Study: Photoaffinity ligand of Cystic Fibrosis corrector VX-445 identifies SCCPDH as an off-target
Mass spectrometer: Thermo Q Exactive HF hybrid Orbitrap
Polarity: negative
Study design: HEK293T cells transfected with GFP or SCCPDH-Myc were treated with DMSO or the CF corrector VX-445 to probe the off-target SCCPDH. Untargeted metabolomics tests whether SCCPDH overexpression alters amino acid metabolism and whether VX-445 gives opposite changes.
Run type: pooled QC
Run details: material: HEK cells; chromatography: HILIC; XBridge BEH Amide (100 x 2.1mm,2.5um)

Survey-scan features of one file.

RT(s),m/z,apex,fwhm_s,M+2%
268,241.010,3.1e4,7,-
269,159.845,2.2e5,16,-
269,78.959,9.9e4,12,-
269,331.022,2.9e4,12,-
269,209.004,2.6e4,4,-
269,132.946,1.2e5,6,-
269,299.866,5.0e4,4,-
269,297.869,4.9e4,7,-
269,217.850,4.1e4,13,-
269,319.827,2.8e4,5,-
269,174.839,1.1e5,14,-
269,168.836,3.4e4,3,-
269,130.888,2.7e4,9,-
270,199.799,6.2e4,3,-
270,176.836,5.3e4,13,-
270,261.892,4.9e4,9,-
270,170.829,4.6e4,7,-
270,168.831,1.9e5,14,-
270,94.005,2.9e4,3,-
270,146.866,2.7e4,3,-
271,70.946,9.6e4,16,-
271,270.798,2.7e4,2,-
271,96.922,8.2e4,6,-
271,128.891,3.4e4,7,-
271,256.994,3.3e4,3,-
271,72.943,7.8e4,3,-
271,217.865,5.8e4,4,-
271,199.035,5.8e4,3,-
271,280.070,3.6e4,3,-
271,119.997,2.6e4,3,-
272,116.003,1.6e5,3,-
272,282.067,2.6e4,2,-
272,209.833,2.3e5,3,-
272,118.000,1.2e5,3,-
272,161.849,8.2e4,4,-
272,213.889,5.9e4,5,-
272,152.883,5.5e4,5,-
272,197.038,5.1e4,3,-
272,150.886,4.4e4,6,-
272,283.069,3.0e4,4,-
272,154.928,3.0e4,4,-
272,206.840,2.7e4,2,-
272,181.837,2.1e5,4,-
272,179.840,1.9e5,3,-
272,163.846,7.0e4,5,-
272,183.834,6.7e4,3,-
272,203.844,4.5e4,5,-
272,278.073,2.9e4,3,-
272,211.831,2.9e4,3,-
272,165.843,2.8e4,5,-
272,129.866,4.8e4,4,-
272,199.799,4.1e4,3,-
273,196.811,2.2e5,2,-
273,471.710,5.5e4,2,-
273,215.886,4.1e4,4,-
273,496.269,2.8e4,4,-
273,123.877,3.2e4,4,-
273,305.003,2.8e4,2,-
273,467.716,6.3e4,3,-
273,437.687,5.8e4,2,-
273,445.676,4.3e4,3,-
273,465.719,3.0e4,3,-
273,441.681,1.4e5,3,-
273,439.685,1.3e5,3,-
273,443.679,9.2e4,3,-
273,469.713,7.2e4,3,-
273,215.868,7.1e4,5,-
275,315.833,8.1e4,5,79
276,146.938,4.6e4,12,-
276,126.880,2.9e4,5,-
276,146.923,2.7e4,13,-
276,170.870,2.8e4,4,-
277,102.957,3.5e4,5,-
277,141.867,3.0e4,4,-
277,187.861,7.8e4,5,-
277,189.858,4.8e4,5,-
278,106.041,6.8e4,1,-
278,136.862,7.4e4,7,-
278,132.867,2.6e5,7,-
278,246.015,3.4e4,6,-
278,267.997,2.6e4,7,-
279,134.864,1.4e5,9,-
279,134.865,8.3e4,8,-
279,190.928,6.0e4,17,-
279,278.026,3.2e4,5,-
279,348.898,3.0e4,3,-
279,350.895,2.9e4,3,-
279,210.038,4.9e4,6,-
280,152.002,4.2e4,9,-
280,256.044,3.1e4,6,-
280,399.102,2.6e4,4,-
281,128.035,1.6e5,7,-
281,182.991,2.9e4,6,-
282,144.066,9.5e4,6,-
282,170.045,5.5e4,6,-
282,102.056,2.6e4,7,-
282,115.003,2.6e5,6,-
282,71.014,2.6e4,6,-
282,599.322,2.1e5,6,-
283,600.325,6.2e4,6,-
285,597.306,4.7e4,5,-
286,271.062,1.2e5,9,-
287,170.987,4.9e4,39,-
287,264.060,4.0e4,10,-
287,342.076,2.6e4,13,-
287,142.050,3.3e4,4,-
287,274.089,1.6e5,11,-
287,106.041,3.9e4,1,-
287,162.998,2.8e4,17,-
288,144.102,2.7e4,6,-
288,455.014,2.8e4,27,-
288,271.070,3.8e4,11,-
288,192.989,2.7e4,39,-
288,132.867,1.4e5,2,-
288,435.192,8.1e4,8,-
288,241.010,5.0e4,16,-
288,409.218,4.4e4,5,-
288,432.174,3.3e4,7,-
288,334.998,2.7e4,24,-
288,186.998,2.7e4,11,-
289,203.082,2.6e5,10,-
289,116.050,6.7e4,8,-
289,147.044,5.3e4,9,-
289,267.010,4.9e4,12,-
289,373.010,4.3e4,26,-
289,351.005,3.3e4,7,-
289,305.023,3.2e4,12,-
289,393.035,3.1e4,9,-
289,128.996,3.0e4,24,-
289,383.015,2.7e4,28,-
289,487.020,2.6e4,26,-
289,413.211,4.7e4,8,-
289,207.104,1.5e5,9,-
289,232.932,5.2e4,11,-
289,176.998,4.1e4,16,-
289,299.016,3.7e4,19,-
289,276.991,3.3e4,15,-
289,465.018,2.8e4,39,-
289,319.002,3.5e4,29,-
289,127.001,2.7e4,11,-
289,200.998,2.6e4,17,-
290,165.074,1.4e5,9,-
290,146.045,7.7e4,6,-
290,571.290,5.0e4,5,-
290,162.982,2.8e4,14,-
290,359.056,1.6e5,8,-
290,92.996,1.1e5,32,-
290,152.996,3.7e4,37,-
290,180.989,2.8e4,22,-
290,341.004,4.7e4,38,-
290,437.023,3.0e4,22,-
290,333.018,2.7e4,20,-
290,159.007,2.6e4,9,-
291,181.991,5.7e4,7,-
291,94.995,5.3e4,19,-
291,235.003,4.6e4,20,-
291,355.020,4.3e4,20,-
291,381.020,2.9e4,20,-
291,185.006,2.7e4,13,-
291,187.941,9.8e4,13,-
291,129.019,8.5e4,10,-
291,144.991,5.5e4,15,-
291,291.007,5.5e4,23,-
291,323.014,4.7e4,20,-
291,368.999,3.1e4,38,-
291,469.029,2.7e4,22,-
291,217.013,2.6e4,5,-
291,130.992,4.4e4,24,-
291,285.001,4.1e4,21,-
291,250.995,3.0e4,43,-
291,116.928,1.1e5,21,-
291,194.988,3.3e4,20,-
292,232.059,5.8e4,12,-
292,174.126,4.3e4,9,-
292,273.017,4.1e4,17,-
292,405.017,3.6e4,38,-
292,188.998,3.2e4,21,-
292,116.995,2.8e4,28,-
292,337.029,2.7e4,14,-
292,240.109,2.4e5,11,-
292,154.088,1.3e5,9,-
292,172.117,4.9e4,4,-
292,352.186,3.3e4,7,-
292,387.026,3.1e4,19,-
292,318.052,3.0e4,13,-
292,451.003,2.6e4,25,-
293,172.125,4.8e4,3,-
293,209.004,3.9e4,17,-
293,101.024,3.8e4,8,-
293,233.078,3.7e4,4,-
293,131.009,3.0e4,6,-
293,339.009,2.6e4,44,-
293,145.014,7.9e4,8,-
293,259.001,5.2e4,23,-
293,172.118,4.2e4,2,-
293,349.013,3.7e4,22,-
293,367.004,3.3e4,25,-
293,391.001,3.1e4,21,-
293,179.056,3.0e4,9,-
293,401.006,3.0e4,28,-
